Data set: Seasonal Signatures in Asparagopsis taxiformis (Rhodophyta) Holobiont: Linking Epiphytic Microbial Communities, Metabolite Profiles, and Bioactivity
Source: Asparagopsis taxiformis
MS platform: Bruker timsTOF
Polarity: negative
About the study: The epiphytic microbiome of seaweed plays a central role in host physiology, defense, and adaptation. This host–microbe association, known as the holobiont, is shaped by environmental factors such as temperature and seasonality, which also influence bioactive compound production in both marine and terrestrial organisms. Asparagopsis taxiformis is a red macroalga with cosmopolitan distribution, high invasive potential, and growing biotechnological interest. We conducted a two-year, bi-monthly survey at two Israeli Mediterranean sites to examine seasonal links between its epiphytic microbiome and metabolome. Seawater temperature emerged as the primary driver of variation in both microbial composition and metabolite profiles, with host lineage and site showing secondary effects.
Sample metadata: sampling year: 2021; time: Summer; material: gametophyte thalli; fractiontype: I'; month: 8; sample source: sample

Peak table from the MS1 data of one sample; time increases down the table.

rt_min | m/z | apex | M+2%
9.74 | 391.0207 | 6.8e3 | -
9.74 | 666.3019 | 4.8e3 | -
9.74 | 523.3964 | 4.4e3 | -
9.74 | 536.2937 | 3.9e3 | -
9.77 | 721.5012 | 7.0e4 | 11
9.77 | 676.2776 | 1.6e4 | 32
9.77 | 817.5122 | 1.5e4 | -
9.77 | 369.3006 | 7.6e3 | -
9.77 | 405.0364 | 7.0e3 | -
9.77 | 332.2963 | 5.9e3 | -
9.77 | 381.3734 | 4.4e3 | -
9.77 | 345.0155 | 3.5e3 | -
9.77 | 305.0034 | 3.5e3 | -
9.80 | 658.2764 | 5.3e4 | 6
9.80 | 612.2709 | 4.8e3 | -
9.83 | 672.2921 | 3.2e4 | 7
9.83 | 779.4972 | 1.7e4 | -
9.83 | 605.4447 | 9.5e3 | -
9.83 | 488.2565 | 6.3e3 | -
9.83 | 867.5274 | 5.1e3 | -
9.83 | 616.4610 | 3.5e3 | -
9.93 | 283.2642 | 9.7e5 | 2
9.93 | 613.5593 | 2.6e4 | 12
9.93 | 575.4347 | 1.6e4 | -
9.93 | 832.3221 | 1.1e4 | -
9.93 | 757.6548 | 3.9e3 | -
9.96 | 818.3067 | 7.2e3 | -
9.99 | 693.4706 | 1.1e4 | -
9.99 | 479.3745 | 5.6e3 | -
10.05 | 793.5130 | 2.3e5 | 16
10.05 | 309.2799 | 2.7e4 | -
10.05 | 769.4988 | 1.1e4 | -
10.08 | 819.5285 | 7.0e4 | 19
10.08 | 607.4197 | 4.9e3 | -
10.12 | 367.3578 | 1.8e4 | -
10.12 | 719.4855 | 1.2e4 | -
10.12 | 452.2939 | 4.4e3 | -
10.12 | 963.6231 | 3.7e3 | -
10.15 | 507.4046 | 1.3e4 | -
10.15 | 720.2932 | 8.8e3 | -
10.15 | 977.6393 | 7.3e3 | -
10.15 | 328.2858 | 6.2e3 | -
10.15 | 953.5950 | 6.1e3 | 50
10.15 | 313.0781 | 5.7e3 | -
10.15 | 734.3083 | 4.1e3 | -
10.18 | 441.2623 | 1.0e4 | -
10.18 | 589.4500 | 5.1e3 | -
10.18 | 465.3069 | 4.7e3 | -
10.21 | 451.2926 | 1.5e4 | -
10.21 | 405.2857 | 1.2e4 | -
10.21 | 745.5016 | 5.3e3 | -
10.27 | 375.2932 | 1.1e5 | -
10.27 | 311.2955 | 5.8e4 | -
10.27 | 351.2027 | 5.7e3 | -
10.27 | 707.4859 | 3.7e3 | -
10.30 | 389.3088 | 2.8e5 | 6
10.30 | 686.3075 | 1.5e5 | -
10.30 | 700.3232 | 8.5e4 | 6
10.30 | 112.9855 | 2.4e4 | -
10.30 | 678.2760 | 6.7e3 | -
10.30 | 332.2948 | 4.8e3 | -
10.30 | 496.2816 | 4.1e3 | -
10.30 | 476.2752 | 4.0e3 | -
10.34 | 407.3527 | 5.7e3 | -
10.34 | 391.0205 | 4.8e3 | -
10.37 | 459.3263 | 7.0e3 | -
10.40 | 365.2645 | 7.4e3 | 41
10.40 | 216.8327 | 4.5e3 | -
10.43 | 621.4356 | 1.9e4 | 12
10.43 | 443.3525 | 1.8e4 | -
10.43 | 297.2800 | 1.3e4 | -
10.43 | 607.4206 | 1.3e4 | -
10.43 | 597.3916 | 1.2e4 | -
10.43 | 547.4213 | 1.1e4 | -
10.43 | 182.9887 | 4.0e3 | -
10.43 | 829.5082 | 3.3e3 | -
10.46 | 821.5422 | 1.3e4 | -
10.49 | 519.3901 | 3.6e5 | 13
10.49 | 449.2939 | 6.6e4 | -
10.49 | 837.5719 | 4.2e4 | 17
10.49 | 813.5271 | 3.0e4 | 41
10.49 | 823.5561 | 2.7e4 | 17
10.49 | 377.2943 | 6.7e3 | -
10.49 | 663.4869 | 6.3e3 | -
10.52 | 668.3171 | 2.1e4 | -
10.52 | 682.3324 | 1.2e4 | -
10.52 | 737.4964 | 5.7e3 | 41
10.52 | 777.5508 | 3.9e3 | -
10.52 | 662.3267 | 3.5e3 | -
10.56 | 329.2880 | 1.3e5 | -
10.56 | 761.5412 | 8.9e3 | 21
10.56 | 548.4238 | 4.9e3 | -
10.59 | 467.2318 | 5.0e3 | 44
10.62 | 344.2803 | 6.7e3 | -
10.65 | 326.2703 | 2.9e4 | -
10.65 | 690.2824 | 8.3e3 | -
10.65 | 282.2806 | 7.2e3 | -
10.65 | 736.2878 | 5.9e3 | -
10.65 | 726.2598 | 5.4e3 | -
10.65 | 734.3085 | 3.8e3 | -
10.65 | 328.2849 | 3.4e3 | -
10.68 | 735.4399 | 4.0e3 | 107
10.71 | 417.3401 | 8.6e3 | -
10.71 | 419.1511 | 6.2e3 | 48
10.71 | 409.3108 | 6.1e3 | -
10.71 | 727.4105 | 6.1e3 | 30
10.71 | 585.3595 | 4.8e3 | -
10.71 | 749.4559 | 4.5e3 | 97
10.71 | 732.2941 | 4.4e3 | -
10.71 | 403.3244 | 4.0e3 | -
10.71 | 731.4356 | 3.9e3 | -
10.71 | 746.3452 | 3.9e3 | -
10.74 | 701.5933 | 6.0e5 | 20
10.74 | 509.3614 | 3.1e5 | 42
10.74 | 587.3388 | 4.7e4 | 52
10.74 | 785.6684 | 2.9e4 | 29
10.74 | 653.4582 | 2.6e4 | 54
10.74 | 705.5854 | 1.2e4 | -
10.74 | 740.6400 | 1.0e4 | -
10.74 | 821.6453 | 9.7e3 | 56
10.74 | 729.6245 | 8.0e3 | 26
10.74 | 815.5879 | 7.9e3 | -
10.74 | 537.3937 | 6.4e3 | 45
10.74 | 561.4373 | 5.8e3 | -
10.74 | 620.4833 | 5.6e3 | -
10.74 | 597.3676 | 5.5e3 | -
10.74 | 515.2811 | 5.2e3 | -
10.74 | 357.3193 | 3.8e3 | -
10.74 | 845.6355 | 3.6e3 | -
10.74 | 737.4676 | 3.3e3 | -
10.78 | 718.3144 | 1.8e6 | 5
10.78 | 704.2987 | 8.4e5 | 5
10.78 | 473.3847 | 4.0e5 | 12
10.78 | 312.2909 | 3.8e5 | 3
10.78 | 533.4059 | 2.9e5 | 13
10.78 | 641.5724 | 1.4e5 | 18
10.78 | 423.0273 | 7.9e4 | -
10.78 | 533.3517 | 7.2e4 | 17
10.78 | 593.3732 | 3.7e4 | 21
10.78 | 579.3569 | 3.0e4 | -
10.78 | 1175.7750 | 2.5e4 | 31
10.78 | 551.3623 | 2.4e4 | 25
10.78 | 598.2750 | 2.1e4 | -
10.78 | 680.6192 | 1.9e4 | 15
10.78 | 409.0115 | 1.6e4 | -
10.78 | 726.6245 | 1.2e4 | -
10.78 | 658.2897 | 1.2e4 | -
10.78 | 677.4485 | 1.1e4 | 37
10.78 | 611.3289 | 9.9e3 | -
10.78 | 162.9825 | 9.7e3 | -
10.78 | 569.3283 | 9.3e3 | 55
10.78 | 578.2686 | 7.8e3 | -
10.78 | 719.5975 | 6.9e3 | -
10.78 | 719.5485 | 6.1e3 | -
10.78 | 723.4973 | 5.9e3 | 32
10.78 | 801.5720 | 4.8e3 | -
10.78 | 769.5460 | 4.6e3 | -
10.78 | 791.5428 | 4.3e3 | -
10.78 | 725.4123 | 4.2e3 | -
10.78 | 534.3020 | 4.1e3 | -
10.78 | 755.5274 | 3.4e3 | -
10.78 | 719.1091 | 3.4e3 | -
10.81 | 677.5491 | 4.9e5 | 46
10.81 | 694.2701 | 3.3e5 | 33
10.81 | 336.3273 | 5.4e4 | -
10.81 | 716.5976 | 2.6e4 | 53
10.81 | 396.3482 | 1.6e4 | -
10.81 | 721.4993 | 8.6e3 | -
10.81 | 172.9578 | 6.2e3 | -
10.81 | 638.2870 | 6.1e3 | -
10.81 | 501.4160 | 5.5e3 | -
10.81 | 366.1654 | 5.5e3 | -
10.81 | 527.4467 | 4.5e3 | -
10.81 | 1211.7531 | 4.2e3 | 66
10.81 | 645.5129 | 3.5e3 | -
10.84 | 635.4524 | 2.4e5 | 10
10.84 | 621.4370 | 1.7e5 | 13
10.84 | 611.4080 | 1.0e5 | 36
10.84 | 747.5181 | 2.2e4 | -
10.84 | 306.1994 | 1.8e4 | -
10.84 | 575.4314 | 1.0e4 | -
10.84 | 307.1955 | 7.0e3 | -
10.84 | 706.5836 | 5.1e3 | 37
10.84 | 479.3046 | 3.7e3 | -
10.84 | 647.3058 | 3.3e3 | -
10.87 | 787.5566 | 4.5e4 | 14
10.87 | 773.5390 | 4.0e4 | 13
10.87 | 763.5124 | 2.7e4 | 41
10.87 | 612.3307 | 4.9e3 | -
10.87 | 727.5361 | 4.4e3 | -
10.90 | 239.0777 | 4.8e4 | 18
10.90 | 654.3020 | 3.5e4 | -
10.90 | 484.3051 | 2.5e4 | -
10.90 | 580.3591 | 1.3e4 | 16
10.90 | 549.3826 | 6.8e3 | -
10.90 | 221.0670 | 5.6e3 | -
10.93 | 365.1640 | 2.0e4 | -
10.93 | 536.3522 | 4.2e3 | -
10.96 | 305.1974 | 7.6e4 | -
10.96 | 662.3265 | 1.7e4 | -
10.96 | 648.3109 | 1.7e4 | -
10.96 | 668.3175 | 1.3e4 | -
10.96 | 161.1004 | 1.0e4 | -
10.96 | 529.4620 | 8.8e3 | -
10.96 | 552.4630 | 4.6e3 | -
10.96 | 539.3260 | 3.8e3 | -
11.00 | 915.5971 | 2.4e5 | 19
11.00 | 617.4817 | 8.0e4 | 22
11.00 | 951.5734 | 7.1e4 | 46
11.00 | 961.6021 | 4.3e4 | 21
11.00 | 831.6739 | 7.5e3 | -
11.00 | 509.2609 | 6.8e3 | -
11.00 | 788.6719 | 3.2e3 | -
11.03 | 715.6087 | 1.2e4 | -
11.03 | 913.5804 | 3.9e3 | -
11.03 | 365.2183 | 3.6e3 | -
11.03 | 367.1616 | 3.5e3 | -
11.06 | 687.5776 | 5.7e5 | 20
11.06 | 311.2956 | 3.2e4 | -
11.06 | 100.9336 | 1.2e4 | -
11.06 | 391.3583 | 5.7e3 | -
11.06 | 598.5411 | 5.1e3 | -
11.06 | 380.7140 | 4.3e3 | -
11.06 | 735.5248 | 3.8e3 | 38
11.06 | 487.2682 | 3.7e3 | -
11.06 | 172.8430 | 3.3e3 | -
11.08 | 703.5189 | 9.5e3 | 20
11.08 | 717.5336 | 9.5e3 | -
11.08 | 634.5179 | 3.5e3 | 54
11.10 | 126.9049 | 2.0e5 | -
11.10 | 337.3111 | 1.7e4 | -
11.10 | 331.2847 | 1.1e4 | -
11.10 | 693.4891 | 8.3e3 | -
11.10 | 299.0444 | 4.0e3 | -
11.10 | 232.9249 | 3.2e3 | -
11.13 | 485.2706 | 7.0e3 | -
11.13 | 564.3436 | 5.9e3 | -
11.13 | 695.4866 | 3.9e3 | -
11.15 | 623.4522 | 2.0e4 | 10
11.15 | 434.3085 | 2.0e4 | -
11.15 | 353.3424 | 5.1e3 | -
11.15 | 832.6761 | 5.1e3 | -
11.15 | 141.0169 | 4.2e3 | -
11.15 | 239.0939 | 3.4e3 | -
11.15 | 443.1411 | 3.2e3 | -
11.20 | 694.4916 | 3.8e3 | -
11.20 | 154.9474 | 3.6e3 | -
11.22 | 130.9441 | 9.3e3 | -
11.27 | 686.3078 | 3.4e5 | 6
11.27 | 700.3237 | 1.8e5 | 6
11.27 | 282.2804 | 5.5e4 | -
11.27 | 676.2791 | 4.7e4 | 36
11.27 | 516.2874 | 1.5e4 | -
11.27 | 672.2725 | 1.3e4 | -
11.27 | 640.3022 | 9.8e3 | -
11.27 | 476.2755 | 7.4e3 | -
11.27 | 496.2814 | 6.0e3 | -
11.27 | 405.0364 | 3.9e3 | -
11.27 | 391.0211 | 3.9e3 | -
11.30 | 556.3009 | 3.9e3 | -
11.46 | 973.5656 | 3.2e3 | 53
11.48 | 316.8893 | 3.5e3 | -
11.48 | 997.6079 | 3.2e3 | -
11.50 | 643.4565 | 4.5e3 | -
11.52 | 789.5274 | 4.5e3 | -
11.54 | 238.9119 | 2.6e4 | -
11.54 | 376.8559 | 5.5e3 | -
11.54 | 813.5717 | 5.2e3 | -
11.54 | 239.9113 | 4.6e3 | -
11.56 | 240.9079 | 9.9e3 | -
11.56 | 378.8517 | 5.6e3 | 57
11.58 | 318.8849 | 2.3e4 | -
11.66 | 411.2566 | 5.4e3 | 47
11.66 | 284.2595 | 3.5e3 | -
11.68 | 100.9677 | 8.4e3 | -
11.68 | 305.0317 | 6.0e3 | -
11.68 | 124.9663 | 4.2e3 | -
11.70 | 122.9695 | 1.1e5 | -
11.70 | 320.8808 | 1.8e4 | -
11.70 | 382.8428 | 1.4e4 | 102
11.70 | 242.9032 | 9.8e3 | -
11.70 | 322.8767 | 8.8e3 | 53
11.70 | 118.9244 | 8.0e3 | -
11.70 | 200.8928 | 5.7e3 | -
11.70 | 123.9690 | 5.6e3 | -
11.70 | 180.9274 | 3.5e3 | -
11.72 | 178.9449 | 2.4e4 | -
11.72 | 466.8058 | 7.2e3 | 28
11.72 | 160.9346 | 4.7e3 | -
11.72 | 321.8801 | 3.5e3 | -
11.74 | 180.9408 | 1.7e4 | -
11.74 | 300.8746 | 1.0e4 | -
11.76 | 690.2829 | 8.1e3 | -
11.76 | 158.9388 | 6.4e3 | -
11.78 | 276.8749 | 1.4e4 | -
11.78 | 298.8787 | 1.0e4 | -
11.78 | 135.8948 | 3.8e3 | -
11.82 | 236.9161 | 3.8e4 | -
11.82 | 134.8946 | 3.1e4 | -
11.82 | 136.8918 | 1.2e4 | -
11.82 | 237.9159 | 6.4e3 | -
11.82 | 376.8559 | 4.8e3 | -
11.84 | 176.9494 | 5.7e3 | -
11.90 | 198.8964 | 3.7e3 | -
11.92 | 352.8617 | 6.0e3 | -
11.94 | 118.9518 | 4.6e3 | -
11.96 | 286.8907 | 4.8e3 | -
11.98 | 246.8983 | 5.4e3 | -
11.98 | 475.1788 | 3.3e3 | -
12.00 | 196.9032 | 3.8e3 | -
12.00 | 392.8551 | 3.6e3 | -
12.02 | 240.8711 | 7.3e3 | -
12.02 | 234.8724 | 3.5e3 | -
12.04 | 237.8715 | 4.2e3 | -
12.06 | 162.8933 | 3.9e3 | -
12.08 | 238.8700 | 5.0e3 | -
12.17 | 140.9782 | 3.6e3 | -
12.20 | 206.9500 | 1.4e4 | -
12.20 | 506.8322 | 7.4e3 | -
12.20 | 416.8417 | 3.7e3 | -
12.22 | 400.8680 | 2.4e4 | -
12.22 | 188.9394 | 2.3e4 | -
12.22 | 334.8964 | 2.3e4 | -
12.22 | 294.9039 | 1.4e4 | -
12.22 | 440.8605 | 1.0e4 | -
12.22 | 612.7969 | 5.2e3 | -
12.24 | 144.9754 | 8.3e3 | -
12.26 | 116.9285 | 1.2e5 | -
12.26 | 228.9319 | 1.8e4 | -
12.26 | 114.9342 | 6.8e3 | -
12.26 | 176.8953 | 5.1e3 | -
12.26 | 350.8699 | 3.3e3 | -
12.28 | 117.9287 | 1.4e4 | -
12.29 | 312.9143 | 1.0e4 | -
12.29 | 100.9857 | 7.8e3 | -
12.29 | 141.0169 | 4.6e3 | -
12.29 | 367.8828 | 3.9e3 | -
12.31 | 194.9059 | 4.5e4 | -
12.31 | 195.9060 | 7.5e3 | -
12.31 | 347.8865 | 3.6e3 | -
12.33 | 244.8749 | 5.7e3 | -
12.33 | 284.8676 | 3.4e3 | -
12.38 | 162.9600 | 3.8e3 | -
12.48 | 272.8835 | 6.3e3 | -
13.60 | 400.8677 | 7.8e3 | -
13.70 | 144.9648 | 4.1e3 | -
13.70 | 299.0445 | 4.1e3 | -
13.72 | 239.0776 | 4.4e4 | 8
13.72 | 261.0596 | 9.8e3 | -
13.72 | 221.0672 | 7.8e3 | -
13.72 | 301.0517 | 5.1e3 | -
13.72 | 339.0028 | 4.9e3 | -
13.74 | 293.1758 | 4.8e4 | -
13.77 | 236.1053 | 1.5e4 | -
13.77 | 221.1544 | 9.1e3 | -
13.77 | 220.1468 | 4.7e3 | -
13.77 | 315.1573 | 3.3e3 | -
13.84 | 244.8748 | 5.7e3 | -
13.86 | 122.9675 | 6.7e3 | -
13.86 | 178.9029 | 4.9e3 | -
13.89 | 138.9104 | 5.4e3 | -
13.91 | 156.9211 | 3.3e3 | -
13.93 | 277.1841 | 5.8e3 | -
13.93 | 544.9657 | 3.8e3 | -
13.95 | 235.1215 | 8.7e3 | -
13.95 | 221.1546 | 6.5e3 | -
13.95 | 292.1920 | 4.2e3 | -
14.00 | 291.1998 | 4.4e3 | -
14.10 | 325.1842 | 4.9e3 | -
14.17 | 339.1999 | 1.1e4 | -
14.23 | 473.2817 | 4.5e3 | -
14.26 | 134.8945 | 8.6e3 | -
14.29 | 199.1703 | 3.8e3 | -
14.33 | 365.1638 | 1.4e4 | 18
14.34 | 419.1510 | 7.0e3 | 50
14.40 | 641.5722 | 6.6e3 | -
14.41 | 408.2672 | 1.0e4 | -
14.41 | 390.3117 | 5.5e3 | -
14.41 | 702.5957 | 5.1e3 | -
14.41 | 284.2595 | 4.6e3 | -
14.41 | 429.2464 | 3.4e3 | -
14.43 | 329.2881 | 2.1e4 | 8
14.43 | 691.2860 | 4.7e3 | -
14.43 | 687.5776 | 4.3e3 | -
14.43 | 467.2302 | 3.3e3 | -
14.45 | 473.3846 | 1.5e4 | -
14.45 | 533.4058 | 7.7e3 | -
14.47 | 407.2651 | 3.2e4 | -
14.47 | 680.5492 | 4.4e3 | -
14.47 | 255.2329 | 3.8e3 | -
14.47 | 375.2934 | 3.4e3 | -
14.48 | 509.3612 | 1.6e4 | 49
14.48 | 467.2859 | 8.4e3 | -
14.48 | 718.3136 | 5.4e3 | -
14.48 | 519.3902 | 4.7e3 | -
14.48 | 453.2705 | 3.2e3 | -
14.50 | 305.1974 | 3.3e4 | -
14.50 | 389.3089 | 2.1e4 | -
14.50 | 677.5487 | 2.0e4 | -
14.50 | 474.3871 | 5.4e3 | -
